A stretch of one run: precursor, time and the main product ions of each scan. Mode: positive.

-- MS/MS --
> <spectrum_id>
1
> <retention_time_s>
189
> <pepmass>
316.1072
m/z I
98.974 2.0
105.032 6.1
108.079 9.8
134.046 9.3
136.073 67.1
137.080 41.1
138.085 3.6
149.068 77.7
150.068 4.4
154.084 21.3
167.068 2.6
168.045 100.0
169.048 7.3
170.041 3.3
180.034 2.0
181.041 5.5
268.104 6.9
282.121 3.1
283.129 18.8
284.082 2.2
284.129 3.4
316.107 18.3

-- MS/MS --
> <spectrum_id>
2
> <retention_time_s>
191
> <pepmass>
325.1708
m/z I
83.084 3.6
122.058 1.1
124.073 4.9
126.089 6.8
136.073 40.6
137.059 1.4
137.076 3.5
140.068 1.0
164.068 100.0
165.071 7.9
182.078 14.1
183.082 1.5
197.009 1.4
215.019 1.1
305.131 2.7
323.141 6.2

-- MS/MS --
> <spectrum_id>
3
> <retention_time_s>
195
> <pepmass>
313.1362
m/z I
126.042 13.8
139.049 23.8
145.014 12.8
148.055 12.2
149.057 12.3
152.057 10.1
160.055 15.8
161.062 46.2
163.025 28.3
166.055 12.9
181.036 19.5
183.075 14.6
189.039 17.1
207.051 45.3
225.086 10.4
233.066 25.5
247.098 11.2
251.076 41.2
269.111 24.1
277.091 25.3
291.123 51.7
313.136 100.0

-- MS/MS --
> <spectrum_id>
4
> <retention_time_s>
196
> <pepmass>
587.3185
m/z I
87.042 28.4
89.058 65.0
99.042 23.7
111.042 28.3
125.057 14.3
129.052 11.2
131.067 12.0
133.083 100.0
134.087 7.2
137.057 9.3
155.067 45.6
173.078 14.4
175.094 9.9
177.109 29.1
195.119 8.2
199.093 11.5
243.118 8.8
287.144 10.6
305.155 7.3
313.136 34.5
585.281 21.9
587.317 14.5

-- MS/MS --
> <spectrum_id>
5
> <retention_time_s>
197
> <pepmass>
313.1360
m/z I
105.032 30.0
126.041 17.4
139.048 28.7
145.016 21.5
148.055 24.8
149.057 87.8
151.038 23.5
160.055 30.7
161.062 73.3
163.024 43.8
167.067 18.5
174.068 18.2
181.039 25.7
183.075 21.2
189.038 22.4
207.050 62.9
233.065 30.1
251.076 60.0
269.111 33.3
277.091 43.9
291.124 74.2
313.136 100.0

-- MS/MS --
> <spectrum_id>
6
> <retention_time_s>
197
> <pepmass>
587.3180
m/z I
87.042 1.8
89.058 4.4
99.042 1.4
111.042 1.9
133.083 5.3
151.036 1.5
155.067 3.5
177.110 2.0
181.046 2.1
249.107 4.5
293.139 3.6
313.137 2.2
323.141 1.1
584.286 4.5
585.279 100.0

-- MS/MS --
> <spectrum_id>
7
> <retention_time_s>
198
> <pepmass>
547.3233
m/z I
87.042 9.9
89.058 83.8
90.062 5.3
131.068 3.0
133.083 100.0
134.086 7.7
136.073 3.8
175.093 3.1
177.109 31.2
178.112 3.5
180.098 3.6
181.045 5.7
221.134 4.5
249.107 6.6
267.152 19.3
285.125 4.7
305.133 3.7
307.147 11.2
319.100 7.9
335.147 4.9
337.101 6.2
547.317 3.1

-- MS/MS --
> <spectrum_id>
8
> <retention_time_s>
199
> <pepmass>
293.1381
m/z I
136.058 9.6
137.009 9.6
139.048 19.7
145.015 16.5
161.062 47.1
163.025 50.4
174.070 17.1
181.035 35.6
183.075 20.3
189.040 29.3
196.083 18.8
205.089 14.9
207.050 88.5
218.095 15.4
225.060 15.6
227.101 12.5
233.065 60.4
249.113 21.0
251.075 68.0
271.125 48.3
277.090 51.4
293.138 100.0

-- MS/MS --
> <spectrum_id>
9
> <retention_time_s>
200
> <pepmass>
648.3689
m/z I
87.042 19.1
89.058 54.7
99.042 18.3
111.042 20.6
125.057 10.1
129.052 8.8
131.068 11.2
133.083 100.0
134.087 8.0
155.067 43.2
173.078 12.3
175.093 10.0
177.109 40.7
199.093 11.8
243.118 9.1
261.129 11.3
287.144 10.5
305.154 13.6
349.180 8.1
631.343 61.9
632.347 21.7
648.369 15.6

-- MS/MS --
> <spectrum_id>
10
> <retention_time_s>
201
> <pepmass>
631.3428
m/z I
87.042 24.3
89.058 60.7
99.042 24.0
111.041 23.1
125.057 12.1
129.052 9.5
131.068 9.7
133.083 100.0
134.087 8.8
137.057 8.2
155.067 42.9
173.077 14.3
175.093 8.0
177.109 34.8
195.119 7.3
199.093 11.0
243.119 7.9
261.128 6.9
287.144 8.1
305.154 7.0
629.309 13.7
631.340 12.4

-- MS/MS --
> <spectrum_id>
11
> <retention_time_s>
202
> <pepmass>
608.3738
m/z I
87.042 5.2
89.058 50.5
90.061 2.4
117.088 1.5
131.067 5.3
133.083 100.0
134.087 8.1
175.093 5.5
177.109 44.9
178.112 4.0
219.118 1.5
221.134 9.7
265.160 4.3
283.170 1.4
309.185 3.1
353.210 2.3
371.221 1.4
547.323 2.1
591.348 25.3
592.352 7.3
593.354 1.7
608.375 10.0

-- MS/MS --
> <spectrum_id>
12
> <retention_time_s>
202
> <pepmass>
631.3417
m/z I
87.042 3.3
89.058 9.4
99.042 3.5
111.042 3.1
125.057 1.6
129.052 1.5
131.068 1.6
133.083 15.2
134.087 1.2
137.057 1.2
155.067 6.1
173.077 1.7
175.093 1.2
177.109 4.4
181.045 1.0
199.093 1.5
267.151 1.7
287.144 1.2
315.153 1.9
335.148 1.1
628.313 2.9
629.303 100.0

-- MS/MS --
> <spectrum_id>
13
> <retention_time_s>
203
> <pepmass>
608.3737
m/z I
87.042 5.7
89.058 58.5
90.061 2.6
117.088 1.5
131.067 4.8
133.083 100.0
134.086 7.7
175.093 4.3
177.108 41.0
178.112 3.8
219.118 1.3
221.134 8.5
265.159 3.7
267.152 1.4
309.184 2.8
327.195 1.4
353.210 1.8
547.321 1.8
591.348 20.6
592.351 6.0
593.352 1.2
608.374 7.7

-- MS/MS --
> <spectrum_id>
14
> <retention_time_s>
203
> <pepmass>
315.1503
m/z I
145.013 9.2
149.056 22.4
161.061 25.3
163.025 24.6
174.069 13.4
181.035 20.4
183.074 15.7
189.039 19.4
196.082 15.2
205.087 9.5
207.050 51.1
218.095 14.2
225.060 10.5
227.099 7.1
233.065 40.7
240.106 9.6
249.113 6.8
251.074 58.3
271.124 14.1
277.091 39.2
293.138 34.6
315.150 100.0

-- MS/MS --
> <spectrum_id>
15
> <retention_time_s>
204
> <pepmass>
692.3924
m/z I
87.042 17.4
89.058 51.0
99.042 15.2
111.041 16.1
125.057 8.8
129.052 7.8
131.067 10.6
133.083 100.0
134.086 7.8
155.067 37.6
173.077 11.6
175.092 8.1
177.108 41.0
199.092 10.4
221.134 7.9
243.118 8.0
261.128 8.9
287.143 9.0
305.153 10.6
675.367 57.2
676.370 22.5
692.393 21.9

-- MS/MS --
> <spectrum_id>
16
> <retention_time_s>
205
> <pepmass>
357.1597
m/z I
87.042 8.6
89.058 11.9
99.042 12.4
133.083 8.1
161.062 18.5
163.024 9.5
183.074 11.1
189.039 7.0
207.050 20.0
233.065 14.8
238.091 8.1
251.075 22.9
260.103 9.5
277.090 18.2
303.134 10.3
305.150 9.2
313.135 9.9
321.116 8.6
331.166 10.4
335.148 29.8
347.160 9.8
357.160 100.0

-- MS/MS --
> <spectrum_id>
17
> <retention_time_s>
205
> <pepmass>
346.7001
m/z I
69.032 24.8
83.048 24.6
87.042 67.8
89.057 100.0
99.042 64.8
111.041 42.8
122.061 24.5
125.057 28.8
133.083 58.4
136.072 27.4
137.056 93.2
155.066 28.8
164.067 41.9
204.059 78.7
227.054 23.6
238.035 36.6
245.064 68.7
256.044 42.9
261.127 26.6
263.075 50.6
303.135 33.0
319.098 30.7

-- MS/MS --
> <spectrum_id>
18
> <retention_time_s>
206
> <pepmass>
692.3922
m/z I
87.042 18.6
89.057 54.3
99.042 16.7
111.041 17.6
125.057 9.2
129.051 8.0
131.067 10.7
133.083 100.0
134.086 7.7
155.067 35.3
173.077 10.9
175.092 8.8
177.108 37.0
199.092 10.4
221.133 7.2
243.117 7.5
261.128 7.3
287.143 8.6
305.153 8.2
675.366 48.9
676.369 18.3
692.392 17.4

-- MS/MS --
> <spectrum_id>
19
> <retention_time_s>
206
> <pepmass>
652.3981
m/z I
87.042 5.2
89.058 47.5
90.061 2.3
131.067 5.7
133.083 100.0
134.086 8.4
164.067 3.2
175.092 6.1
177.108 45.0
178.111 4.5
182.077 8.4
219.118 1.9
221.134 10.2
265.160 4.6
309.185 3.5
353.209 2.4
397.234 1.7
591.346 1.8
635.372 25.5
636.376 9.1
637.379 1.6
652.398 14.8

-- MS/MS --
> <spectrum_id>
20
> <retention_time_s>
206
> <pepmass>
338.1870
m/z I
87.042 26.5
89.058 71.7
133.083 40.9
161.061 38.9
163.025 42.0
164.067 24.0
174.068 22.5
177.108 20.9
181.034 29.3
183.074 18.8
189.039 30.4
196.082 39.0
205.087 22.3
207.049 78.5
218.095 30.5
233.064 62.4
240.107 26.1
251.075 100.0
277.090 76.3
293.138 26.9
315.150 65.9
321.115 31.4

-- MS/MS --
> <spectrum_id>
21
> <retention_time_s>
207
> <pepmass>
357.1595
m/z I
87.042 9.0
89.057 17.0
99.041 16.9
111.041 11.3
126.088 10.0
161.061 21.8
183.075 13.0
189.038 9.3
207.049 20.2
233.063 15.8
251.074 23.3
260.104 12.4
277.090 19.1
282.117 9.3
303.136 15.7
305.151 13.6
313.135 12.7
331.166 12.4
335.147 31.8
347.161 10.1
349.176 9.5
357.160 100.0

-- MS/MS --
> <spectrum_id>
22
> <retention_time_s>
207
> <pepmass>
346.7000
m/z I
83.047 15.3
87.042 20.9
89.057 36.0
99.041 29.7
111.041 25.7
125.057 16.1
133.081 22.4
136.074 22.3
137.055 14.3
147.034 15.2
148.070 23.1
155.066 16.7
164.066 55.3
182.078 15.6
186.144 20.1
204.058 100.0
238.035 35.1
245.066 29.8
256.045 42.1
263.075 22.6
312.186 15.3
319.096 15.5

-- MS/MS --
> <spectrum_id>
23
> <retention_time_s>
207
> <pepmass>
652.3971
m/z I
87.042 6.4
89.057 56.5
90.061 2.7
117.088 1.7
131.067 5.5
133.083 100.0
134.086 7.9
175.092 5.5
177.108 42.9
178.112 4.0
182.076 2.4
219.118 1.6
221.133 9.8
265.158 4.3
309.183 3.2
353.209 2.4
397.235 1.6
591.346 1.9
635.371 23.5
636.375 7.9
637.377 1.5
652.397 13.5

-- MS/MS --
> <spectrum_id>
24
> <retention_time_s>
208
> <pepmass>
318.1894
m/z I
73.027 43.3
83.083 12.3
87.042 13.8
89.058 65.4
98.973 25.0
108.078 13.0
124.075 18.4
126.088 12.8
133.061 15.4
133.083 47.3
149.057 15.9
150.087 15.9
165.086 14.8
167.067 57.4
180.098 32.3
181.046 18.9
196.092 100.0
227.017 15.8
231.073 13.1
240.078 37.7
245.027 26.2
276.155 16.2

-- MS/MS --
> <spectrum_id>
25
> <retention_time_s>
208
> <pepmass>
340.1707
m/z I
89.057 68.2
105.032 34.7
121.060 23.9
126.087 30.6
133.083 43.3
136.073 36.4
163.023 30.4
163.070 28.8
164.067 85.5
165.069 28.3
177.108 23.7
181.043 69.0
207.048 67.2
233.063 43.4
251.074 77.3
257.065 26.1
277.089 41.8
321.115 28.1
337.164 32.3
337.665 100.0
338.163 42.5
340.172 50.6

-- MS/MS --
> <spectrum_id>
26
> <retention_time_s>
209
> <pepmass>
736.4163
m/z I
87.042 16.0
89.057 49.7
99.041 14.6
111.041 15.2
125.056 8.3
129.051 7.0
131.067 10.2
133.083 100.0
134.086 8.0
155.066 33.4
173.077 10.4
175.092 9.0
177.108 41.6
199.092 10.1
221.133 8.9
243.117 7.8
261.127 8.7
287.142 8.9
305.152 9.6
719.390 51.8
720.393 21.4
736.417 28.7

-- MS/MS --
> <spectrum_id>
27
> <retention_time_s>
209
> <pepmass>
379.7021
m/z I
69.032 26.4
87.042 57.6
89.057 100.0
99.041 75.0
111.041 48.7
125.093 43.6
133.083 70.5
155.067 31.0
171.097 40.9
189.108 72.9
207.049 34.2
233.065 26.5
251.074 45.8
261.126 31.1
277.089 32.1
303.134 40.8
305.150 45.0
331.165 38.8
347.160 48.4
349.176 48.8
357.159 48.9
375.191 37.2

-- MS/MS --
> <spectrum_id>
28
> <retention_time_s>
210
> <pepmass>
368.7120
m/z I
69.032 24.2
83.047 17.7
87.042 53.1
89.057 100.0
99.041 66.5
100.047 14.5
111.041 55.1
122.063 26.0
125.056 15.2
129.050 16.2
133.083 64.8
144.074 17.0
155.067 33.6
177.108 21.4
261.124 13.8
303.134 21.7
305.151 17.2
331.164 16.7
347.161 23.8
349.180 21.1
367.168 17.3
367.200 64.0

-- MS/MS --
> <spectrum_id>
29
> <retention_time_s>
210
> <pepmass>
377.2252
m/z I
87.042 31.4
89.057 58.4
97.099 18.4
99.041 37.9
111.041 28.3
122.062 16.9
125.093 52.1
133.082 49.1
155.067 23.3
161.061 18.1
171.097 58.5
189.107 100.0
207.049 20.0
251.074 27.7
277.089 20.0
303.134 19.2
305.151 23.6
331.166 18.1
347.160 25.1
349.176 21.9
357.159 29.6
375.190 20.4

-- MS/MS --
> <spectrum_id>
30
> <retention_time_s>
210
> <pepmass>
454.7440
m/z I
87.042 27.8
89.057 100.0
95.046 18.2
111.041 46.1
133.082 81.9
137.055 22.9
155.067 40.0
177.108 25.3
195.117 16.5
199.091 16.4
245.064 23.1
261.126 16.6
263.075 24.3
265.134 53.7
277.089 16.1
305.149 19.6
332.093 43.3
349.176 29.4
393.200 27.0
432.203 19.8
453.201 17.8
453.237 39.8

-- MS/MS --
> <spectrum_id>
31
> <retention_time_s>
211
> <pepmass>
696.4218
m/z I
87.042 6.9
89.057 53.5
90.061 2.7
117.088 2.0
131.067 6.0
133.082 100.0
134.086 7.5
175.092 6.5
177.108 45.7
178.111 4.4
219.117 2.1
221.133 10.5
265.158 5.1
309.184 3.6
353.209 2.9
397.234 2.1
441.261 1.4
635.370 1.5
679.396 24.8
680.400 9.8
681.402 2.0
696.422 19.1

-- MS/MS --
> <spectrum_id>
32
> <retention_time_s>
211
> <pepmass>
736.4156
m/z I
87.042 16.6
89.057 49.8
99.041 13.4
111.041 14.8
125.056 7.6
129.051 6.3
131.067 9.2
133.082 100.0
134.086 7.6
155.066 34.0
173.076 10.9
175.092 9.5
177.108 43.5
199.092 8.7
221.133 8.9
243.116 7.5
261.127 8.0
287.143 9.6
305.152 8.3
719.390 46.7
720.394 18.9
736.416 24.6

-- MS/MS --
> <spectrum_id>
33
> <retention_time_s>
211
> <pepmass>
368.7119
m/z I
83.049 6.8
87.041 17.9
89.058 34.4
99.042 23.8
100.049 5.8
111.042 13.5
122.063 10.7
133.082 16.7
137.055 5.7
144.076 5.5
155.066 9.9
166.086 5.7
211.089 6.3
245.063 10.6
263.074 10.9
305.153 7.2
347.160 9.3
349.188 13.6
366.189 9.2
366.218 6.2
367.169 32.8
367.201 100.0

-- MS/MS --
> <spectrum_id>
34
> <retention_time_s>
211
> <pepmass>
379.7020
m/z I
83.083 4.7
87.042 5.8
89.057 11.6
97.099 15.0
99.042 6.1
107.083 6.0
111.041 4.9
125.093 45.8
126.096 5.3
133.082 8.5
135.077 3.8
143.101 3.7
153.087 6.2
155.066 4.3
171.097 56.7
172.100 6.5
189.107 100.0
190.111 12.3
248.133 5.2
251.074 4.4
347.159 4.3
375.190 4.1

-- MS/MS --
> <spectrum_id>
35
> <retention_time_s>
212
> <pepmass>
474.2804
m/z I
87.042 24.4
89.057 87.6
111.041 34.9
133.083 100.0
137.056 16.7
155.066 38.3
173.074 15.4
177.107 32.8
195.118 16.9
199.091 21.3
207.049 15.7
217.100 30.4
243.117 20.8
251.074 18.8
261.124 29.8
277.089 15.6
305.150 31.1
349.175 43.6
393.200 42.3
437.227 25.6
454.216 44.5
454.717 19.2

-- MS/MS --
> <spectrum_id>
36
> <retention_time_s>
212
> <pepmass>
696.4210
m/z I
87.042 6.7
89.057 60.1
90.060 2.5
117.088 1.9
131.067 6.0
133.082 100.0
134.086 8.5
175.092 7.1
177.107 43.9
178.111 4.2
219.117 2.3
221.133 9.6
265.158 4.7
309.183 3.4
353.209 2.2
397.232 1.6
511.208 1.8
635.369 1.4
679.395 21.1
680.398 7.9
681.400 1.6
696.421 15.6

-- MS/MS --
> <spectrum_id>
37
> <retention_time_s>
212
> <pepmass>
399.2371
m/z I
87.042 44.1
89.057 100.0
99.041 52.5
111.041 41.9
122.062 23.3
129.050 18.3
133.082 90.2
144.075 21.2
155.067 36.5
177.108 29.5
211.089 49.7
251.074 20.1
303.134 20.7
305.150 23.9
331.165 21.4
347.159 27.5
349.176 30.7
375.190 22.2
379.171 25.5
383.155 21.9
391.185 35.0
393.200 26.7

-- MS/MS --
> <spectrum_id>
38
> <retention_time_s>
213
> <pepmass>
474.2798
m/z I
87.041 25.2
89.057 77.5
111.041 31.3
133.082 100.0
137.056 16.4
155.066 36.4
173.074 14.8
177.107 30.9
184.067 14.5
195.118 17.7
199.092 14.6
217.100 21.9
243.117 17.1
251.073 16.2
261.124 23.8
277.089 14.8
305.150 28.9
349.175 41.7
393.201 43.8
437.224 25.2
454.214 29.4
454.716 15.8

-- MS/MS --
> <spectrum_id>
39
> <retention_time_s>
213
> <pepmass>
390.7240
m/z I
69.032 20.2
83.046 16.1
87.042 62.7
89.057 100.0
99.041 58.0
100.048 15.1
111.041 43.2
122.062 32.8
125.056 13.8
129.051 25.2
131.067 11.4
133.083 86.4
137.055 12.9
144.074 19.0
155.066 38.4
177.108 30.6
261.124 13.3
303.135 13.7
305.149 13.4
347.159 18.4
349.175 18.3
375.190 17.8

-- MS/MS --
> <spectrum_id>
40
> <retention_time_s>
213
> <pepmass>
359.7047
m/z I
73.026 11.2
83.083 19.1
87.041 11.9
89.058 66.6
102.064 10.1
105.031 21.2
126.088 100.0
133.082 40.3
137.055 10.3
152.102 10.0
163.071 28.3
177.107 15.8
180.096 11.8
189.039 11.4
196.081 11.2
196.127 11.5
207.048 19.2
213.131 15.1
251.072 20.2
263.074 11.0
277.085 14.7
337.166 13.1

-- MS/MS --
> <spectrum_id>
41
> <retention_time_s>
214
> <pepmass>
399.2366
m/z I
69.032 17.2
87.042 45.5
89.057 100.0
99.041 53.3
111.041 39.9
122.062 26.7
129.051 18.4
133.082 75.4
144.074 18.5
155.066 38.9
177.107 26.9
261.125 17.2
272.121 27.0
303.133 17.7
305.149 25.2
331.163 20.3
347.159 24.2
349.174 27.4
375.189 23.3
379.171 20.5
391.184 33.0
393.200 21.5

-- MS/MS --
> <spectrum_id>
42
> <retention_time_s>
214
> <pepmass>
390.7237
m/z I
69.032 15.1
83.047 12.9
87.041 48.2
89.057 100.0
99.041 48.1
111.041 36.7
122.062 23.4
125.056 13.7
129.051 14.9
131.066 11.9
133.082 73.2
137.056 10.4
144.075 14.6
155.066 32.9
173.077 11.8
177.106 21.0
199.091 10.7
303.135 12.5
305.150 17.6
347.160 15.7
349.173 13.7
375.188 10.4

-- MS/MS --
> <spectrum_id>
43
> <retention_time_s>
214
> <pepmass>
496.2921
m/z I
87.041 18.1
89.057 78.5
111.041 27.3
133.082 100.0
137.056 15.6
155.066 29.6
173.074 15.1
177.107 31.2
195.117 16.0
199.091 22.0
217.099 22.4
239.143 13.6
243.116 19.8
261.124 28.1
277.088 13.9
287.141 16.1
305.148 26.9
349.174 37.2
393.200 36.6
437.225 23.9
476.227 35.5
476.728 17.7

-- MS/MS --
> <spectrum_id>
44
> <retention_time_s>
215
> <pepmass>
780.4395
m/z I
87.042 14.7
89.057 43.1
99.041 10.2
111.040 15.0
125.056 6.5
129.051 6.6
131.067 10.3
133.082 100.0
134.086 7.8
155.066 31.6
173.076 8.8
175.092 9.2
177.107 45.4
199.091 8.3
221.132 10.1
243.116 6.9
261.126 6.7
287.140 8.0
305.151 8.3
763.413 40.0
764.416 17.5
780.439 28.5

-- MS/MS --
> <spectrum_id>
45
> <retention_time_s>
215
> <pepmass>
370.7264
m/z I
58.042 2.7
73.027 23.3
80.053 10.1
87.042 11.6
89.057 100.0
90.061 5.8
102.065 13.3
107.067 3.5
124.076 10.8
131.067 3.4
133.082 75.0
134.086 4.8
144.072 4.7
146.090 3.5
177.107 24.7
180.096 4.4
181.044 3.5
221.130 2.8
233.117 6.3
368.203 5.0
369.180 3.3
369.212 4.8

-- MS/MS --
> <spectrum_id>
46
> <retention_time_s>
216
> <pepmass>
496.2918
m/z I
87.042 22.3
89.057 77.6
111.041 25.1
133.082 100.0
137.055 13.0
155.066 29.9
173.074 13.2
177.107 31.6
195.117 16.8
199.091 16.5
217.099 19.8
239.141 12.6
243.116 15.9
261.124 20.9
277.089 13.2
305.149 25.7
349.175 36.0
393.200 35.2
437.224 27.5
476.226 23.7
476.728 11.7
481.250 13.3

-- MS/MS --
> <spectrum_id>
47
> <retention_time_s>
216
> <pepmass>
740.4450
m/z I
87.042 7.0
89.057 51.5
90.061 2.3
117.088 1.9
131.067 7.2
133.082 100.0
134.086 8.6
175.092 7.3
177.107 47.9
178.111 5.0
219.117 2.1
221.133 10.9
265.158 5.0
309.182 3.9
353.208 3.1
397.233 2.3
441.258 1.7
520.253 2.5
723.419 24.0
724.423 9.3
725.424 2.3
740.446 24.5

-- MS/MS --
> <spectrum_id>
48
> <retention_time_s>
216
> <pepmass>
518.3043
m/z I
87.042 18.2
89.057 75.4
111.041 23.2
133.082 100.0
137.056 13.4
155.066 28.4
173.074 14.8
177.107 32.2
195.117 16.5
199.091 21.8
217.099 20.8
225.129 17.1
243.116 20.8
261.125 24.0
287.141 16.9
305.149 22.9
331.167 11.2
349.174 27.5
393.199 27.5
437.225 16.9
498.239 30.3
498.742 15.7

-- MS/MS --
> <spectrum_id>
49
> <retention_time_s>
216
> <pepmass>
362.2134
m/z I
73.025 18.9
80.053 14.9
87.041 12.5
89.057 100.0
102.066 15.2
105.031 20.9
120.078 11.5
121.097 11.7
133.083 30.2
163.072 33.2
163.105 11.0
177.106 12.6
180.096 24.8
204.058 15.2
206.110 14.8
231.084 11.0
255.105 15.3
273.116 31.6
274.119 12.8
283.099 17.6
301.111 29.4
302.135 11.6

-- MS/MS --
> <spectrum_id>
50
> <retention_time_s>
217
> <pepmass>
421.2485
m/z I
69.032 15.0
87.042 42.6
89.057 100.0
99.041 47.2
111.041 32.4
122.062 20.6
129.051 18.6
133.082 85.6
144.074 19.3
155.066 33.1
177.107 30.7
261.124 13.9
303.133 12.9
305.148 18.2
331.164 13.4
347.158 21.3
349.173 22.4
375.189 14.8
391.184 23.1
393.199 18.4
401.183 13.6
419.214 16.3

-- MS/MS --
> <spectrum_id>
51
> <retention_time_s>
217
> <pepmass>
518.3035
m/z I
87.041 17.8
89.057 73.5
111.041 22.1
133.082 100.0
137.056 12.2
155.066 25.1
177.107 33.6
195.118 18.0
199.091 18.8
217.099 19.9
239.143 12.3
243.116 19.3
261.124 26.7
277.088 11.5
287.141 15.6
305.149 24.4
349.174 32.2
393.199 36.2
437.224 23.7
481.249 11.5
498.238 24.7
498.740 12.3

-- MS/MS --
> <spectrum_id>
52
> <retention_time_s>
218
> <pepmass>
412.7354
m/z I
69.032 20.4
83.046 13.7
87.041 42.2
89.057 100.0
99.041 46.4
100.048 11.3
111.040 30.7
122.062 24.1
125.056 14.6
129.050 16.7
133.082 72.8
137.056 11.1
144.074 11.8
155.066 25.3
177.107 20.0
261.123 12.8
305.147 12.1
347.158 13.4
349.175 10.9
375.187 10.6
391.183 17.7
393.200 12.9

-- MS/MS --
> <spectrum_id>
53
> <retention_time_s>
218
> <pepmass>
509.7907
m/z I
87.041 23.2
89.057 84.2
95.046 9.3
111.040 26.8
133.082 100.0
137.055 13.6
151.091 9.9
155.066 27.3
177.107 29.9
195.117 19.2
199.091 14.5
217.098 15.3
239.142 12.6
243.115 16.6
261.124 18.4
283.168 9.4
287.142 11.9
305.149 18.5
349.174 25.2
393.199 27.4
437.224 17.5
481.249 9.3

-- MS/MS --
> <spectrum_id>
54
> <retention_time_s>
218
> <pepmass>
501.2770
m/z I
87.041 19.4
89.057 100.0
95.047 11.8
99.041 9.7
111.041 31.3
133.082 92.0
137.055 17.9
155.066 31.7
177.107 33.2
180.097 11.8
195.116 14.4
199.090 14.4
243.116 15.1
261.122 9.5
287.140 10.5
305.148 13.7
349.174 16.2
393.197 18.2
437.223 16.5
498.238 64.8
498.740 41.9
499.241 19.0

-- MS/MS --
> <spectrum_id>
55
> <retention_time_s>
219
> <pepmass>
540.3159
m/z I
87.041 17.5
89.057 70.0
111.040 21.0
133.082 100.0
137.055 13.8
155.066 25.8
173.074 10.4
177.107 32.9
195.117 15.2
199.091 20.3
217.099 16.8
239.142 12.4
243.116 18.8
261.124 18.5
287.141 17.1
305.148 19.4
331.166 10.9
349.173 23.6
393.199 24.3
437.224 18.1
520.251 22.8
520.753 11.0

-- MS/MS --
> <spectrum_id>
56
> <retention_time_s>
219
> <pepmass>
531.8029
m/z I
87.042 18.6
89.057 72.7
95.046 10.9
99.040 9.2
111.040 21.5
133.082 100.0
137.055 15.2
151.092 8.8
155.066 26.7
177.107 29.2
195.117 14.5
199.091 19.5
217.098 13.5
239.142 12.4
243.115 16.1
261.123 16.2
287.141 13.8
305.148 16.6
331.166 8.9
349.174 20.9
393.199 20.6
437.224 14.0

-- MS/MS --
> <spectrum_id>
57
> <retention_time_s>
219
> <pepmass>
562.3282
m/z I
87.042 14.3
89.057 64.8
111.041 16.9
133.082 100.0
137.055 10.2
155.066 23.2
177.107 38.1
195.117 16.8
199.091 13.5
217.099 13.0
239.142 17.0
243.116 17.6
261.123 19.3
283.167 11.0
287.141 16.1
305.148 21.1
331.165 11.4
349.173 22.4
393.199 30.1
437.224 25.1
481.248 14.6
542.263 12.9

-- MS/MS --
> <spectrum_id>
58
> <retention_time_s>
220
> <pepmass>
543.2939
m/z I
87.041 18.1
89.057 72.1
111.041 20.4
133.082 100.0
137.056 12.8
155.066 24.0
173.073 9.9
177.107 31.6
195.117 14.4
199.091 16.6
217.099 16.5
239.142 11.8
243.115 16.3
261.124 21.5
287.141 14.1
305.148 21.5
349.173 28.1
393.199 32.7
437.224 25.4
481.249 12.0
520.250 24.5
520.753 10.9

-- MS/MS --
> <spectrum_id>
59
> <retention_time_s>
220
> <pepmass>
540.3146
m/z I
87.041 20.8
89.057 74.5
111.040 20.2
133.081 100.0
137.055 12.1
155.065 22.2
177.107 34.4
195.116 16.3
199.090 16.4
217.098 16.4
239.142 13.1
243.115 16.9
261.123 19.7
283.166 10.4
287.140 14.9
305.147 20.8
331.164 9.5
349.173 26.2
393.198 30.7
437.222 26.4
481.247 13.4
520.249 18.3

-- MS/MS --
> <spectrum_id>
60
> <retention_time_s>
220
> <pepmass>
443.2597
m/z I
87.041 10.3
89.057 25.4
99.041 10.9
111.040 7.4
122.061 6.4
129.051 4.5
133.081 24.2
144.073 5.6
155.065 9.0
166.085 3.6
177.107 9.1
233.071 100.0
234.075 13.6
261.125 3.8
305.149 3.9
347.157 4.5
349.173 5.0
391.182 5.8
393.198 5.3
419.212 3.8
435.206 5.7
437.223 4.0

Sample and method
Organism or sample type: Homo sapiens
Acquired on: impact
Material: feces
Extract: methanol-water (1:1)
Method: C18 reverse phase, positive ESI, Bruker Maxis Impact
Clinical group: type 1 diabetes
Data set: SEED Grants - - Fecal
